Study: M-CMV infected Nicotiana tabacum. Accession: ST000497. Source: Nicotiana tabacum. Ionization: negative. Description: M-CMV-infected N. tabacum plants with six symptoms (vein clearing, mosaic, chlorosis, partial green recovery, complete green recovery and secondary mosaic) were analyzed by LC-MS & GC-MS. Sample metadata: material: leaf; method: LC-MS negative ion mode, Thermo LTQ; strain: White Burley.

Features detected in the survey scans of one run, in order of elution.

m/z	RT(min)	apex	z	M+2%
881.4	5.91	2.1e3	-	-
684.7	5.91	1.8e3	-	-
583.7	5.91	1.3e3	-	-
734.7	5.91	1.2e3	-	-
925.3	5.91	1.2e3	-	-
527.7	5.91	1.1e3	-	-
422.9	5.91	1.0e3	-	-
381.6	5.92	2.6e3	-	-
590.7	5.92	1.8e3	-	-
836.5	5.92	1.8e3	-	-
913.2	5.92	1.6e3	-	-
880.4	5.92	1.3e3	-	-
730.7	5.92	1.3e3	-	-
906.7	5.92	1.3e3	-	-
338.7	5.92	1.2e3	-	-
453.4	5.92	1.1e3	-	-
807.6	5.93	4.0e3	-	-
553.5	5.93	2.6e3	-	-
392.9	5.93	2.1e3	-	-
303.5	5.93	1.6e3	-	-
653.4	5.93	1.6e3	-	-
449.6	5.93	1.3e3	-	-
547.6	5.93	1.3e3	-	-
132.1	5.93	1.1e3	-	-
629.5	5.93	9.3e2	-	-
742.7	5.93	8.6e2	-	-
542.1	5.94	5.5e3	-	-
134.3	5.94	4.6e3	-	-
691.5	5.94	2.2e3	-	-
868.5	5.94	1.8e3	-	-
313.4	5.94	1.2e3	-	-
614.6	5.94	1.2e3	-	-
754.7	5.94	9.7e2	-	-
232.2	5.94	9.0e2	-	-
495.5	5.94	2.8e3	-	-
678.6	5.94	2.0e3	-	-
382.7	5.94	1.5e3	-	-
625.6	5.94	1.4e3	-	-
215.2	5.94	1.3e3	-	-
462.6	5.94	1.2e3	-	-
267.4	5.94	1.1e3	-	-
640.7	5.94	1.1e3	-	-
494.5	5.95	3.2e3	-	-
693.0	5.95	2.3e3	-	-
604.6	5.95	2.2e3	-	-
411.5	5.95	2.0e3	-	-
898.5	5.95	1.6e3	-	-
316.6	5.95	1.5e3	-	-
766.8	5.95	1.4e3	-	-
399.8	5.95	1.3e3	-	-
377.3	5.95	1.3e3	-	-
197.1	5.95	1.3e3	-	-
907.3	5.95	1.2e3	-	-
736.7	5.96	5.4e3	1	-
383.5	5.96	4.1e3	1	-
819.5	5.96	3.4e3	-	-
698.9	5.96	1.9e3	-	-
100.1	5.96	1.7e3	-	-
938.9	5.96	1.6e3	-	-
491.4	5.96	1.5e3	-	-
521.6	5.96	1.4e3	-	-
703.7	5.96	1.2e3	-	-
553.3	5.96	1.2e3	-	-
979.7	5.96	1.0e3	-	-
538.6	5.96	9.6e2	-	-
595.5	5.97	3.5e3	-	-
864.3	5.97	1.9e3	-	-
651.9	5.97	1.6e3	-	-
957.9	5.97	1.2e3	-	-
631.3	5.97	4.1e3	-	-
788.9	5.97	3.6e3	-	-
843.1	5.97	3.4e3	-	-
613.5	5.97	3.3e3	-	-
868.0	5.97	3.2e3	1	-
738.7	5.97	2.2e3	-	-
542.5	5.97	2.0e3	-	-
335.5	5.97	1.6e3	-	-
935.6	5.97	1.4e3	-	-
930.6	5.97	1.4e3	-	-
810.6	5.97	1.2e3	-	-
235.2	5.97	9.7e2	-	-
671.6	5.98	5.2e3	-	-
597.4	5.98	1.8e3	-	-
609.1	5.98	1.5e3	-	-
585.7	5.98	1.3e3	-	-
412.6	5.98	9.4e2	-	-
709.6	5.99	3.4e3	-	-
894.3	5.99	2.9e3	-	-
395.0	5.99	2.0e3	-	-
443.4	5.99	1.9e3	-	-
351.4	5.99	1.6e3	-	-
758.1	5.99	1.4e3	-	-
685.2	5.99	9.8e2	-	-
562.7	6.00	3.1e3	-	-
596.3	6.00	2.3e3	-	-
938.4	6.00	2.1e3	-	-
608.5	6.00	1.2e3	-	-
929.0	6.00	1.2e3	-	-
891.2	6.00	1.1e3	-	-
291.4	6.00	9.4e2	-	-
498.5	6.00	9.3e2	-	-
688.8	6.00	9.2e2	-	-
142.0	6.00	8.1e2	-	-
501.6	6.01	4.8e3	1	22
835.7	6.01	4.7e3	-	-
635.3	6.01	3.0e3	-	-
733.7	6.01	3.0e3	-	-
750.7	6.01	2.5e3	-	-
765.7	6.01	2.2e3	-	-
891.9	6.01	1.9e3	-	-
425.5	6.01	1.6e3	-	-
576.4	6.01	1.6e3	-	-
390.5	6.01	1.2e3	-	-
591.8	6.01	1.0e3	-	-
830.6	6.01	4.1e3	-	-
162.1	6.01	2.5e3	-	-
575.5	6.01	2.4e3	-	-
678.2	6.01	2.0e3	-	-
479.4	6.01	1.8e3	-	-
207.1	6.01	1.6e3	-	-
799.7	6.01	1.3e3	-	-
506.6	6.01	1.2e3	-	-
130.1	6.01	1.2e3	-	-
685.9	6.01	8.1e2	-	-
937.5	6.02	1.8e3	-	-
609.4	6.02	1.7e3	-	-
901.8	6.02	1.3e3	-	-
966.7	6.02	1.1e3	-	-
920.7	6.02	1.0e3	-	-
981.7	6.02	1.0e3	-	-
374.9	6.03	4.6e3	-	-
431.6	6.03	3.9e3	-	-
804.4	6.03	2.1e3	-	-
797.6	6.03	1.9e3	1	-
944.0	6.03	1.4e3	-	-
580.9	6.03	6.4e2	-	-
711.6	6.03	5.5e3	-	-
773.1	6.03	4.9e3	-	-
371.4	6.03	2.7e3	-	-
803.4	6.03	2.0e3	-	-
951.5	6.03	1.5e3	-	-
497.6	6.03	1.1e3	-	-
955.3	6.04	4.3e3	1	-
235.1	6.04	1.3e3	-	-
893.6	6.04	1.2e3	-	-
106.3	6.05	3.9e3	-	-
567.6	6.05	3.7e3	1	-
710.7	6.05	3.1e3	-	-
857.2	6.05	2.3e3	-	-
394.5	6.05	2.0e3	-	-
354.7	6.05	1.8e3	-	-
200.2	6.05	8.3e2	-	-
349.6	6.06	3.8e3	-	-
707.6	6.06	2.8e3	1	-
893.9	6.06	2.1e3	-	-
787.2	6.06	1.2e3	-	-
264.4	6.06	1.1e3	-	-
197.2	6.06	7.5e2	-	-
904.6	6.06	7.2e2	-	-
657.4	6.06	6.2e2	-	-
393.4	6.07	3.2e3	-	-
777.6	6.07	2.7e3	1	-
915.6	6.07	2.0e3	1	-
298.4	6.07	1.7e3	-	-
250.3	6.07	1.6e3	-	-
170.2	6.07	1.4e3	-	-
967.4	6.07	1.4e3	1	-
341.5	6.07	1.2e3	-	-
515.5	6.07	1.1e3	-	-
421.6	6.07	9.3e2	-	-
757.7	6.07	3.3e3	-	-
415.4	6.07	3.1e3	-	-
636.3	6.07	2.5e3	-	-
182.2	6.07	2.1e3	-	-
462.6	6.07	1.4e3	-	-
705.6	6.07	1.1e3	-	-
128.2	6.07	1.1e3	-	-
741.5	6.07	1.1e3	-	-
191.2	6.07	9.6e2	-	-
944.8	6.07	7.2e2	-	-
465.6	6.07	6.7e2	-	-
822.6	6.08	2.5e3	-	-
957.6	6.08	1.7e3	-	-
369.4	6.08	1.5e3	-	-
577.6	6.08	1.3e3	-	-
600.6	6.08	1.1e3	-	-
423.5	6.09	5.4e3	1	-
389.1	6.09	3.7e3	-	-
717.0	6.09	3.0e3	-	-
757.2	6.09	2.8e3	-	-
805.5	6.09	2.4e3	-	-
967.6	6.09	2.0e3	-	-
642.8	6.09	1.9e3	-	-
229.2	6.09	1.6e3	-	-
801.7	6.09	1.5e3	-	-
485.2	6.09	1.5e3	-	-
566.7	6.09	1.4e3	-	-
691.5	6.09	1.3e3	-	-
912.3	6.10	2.3e3	-	-
482.6	6.10	1.9e3	-	-
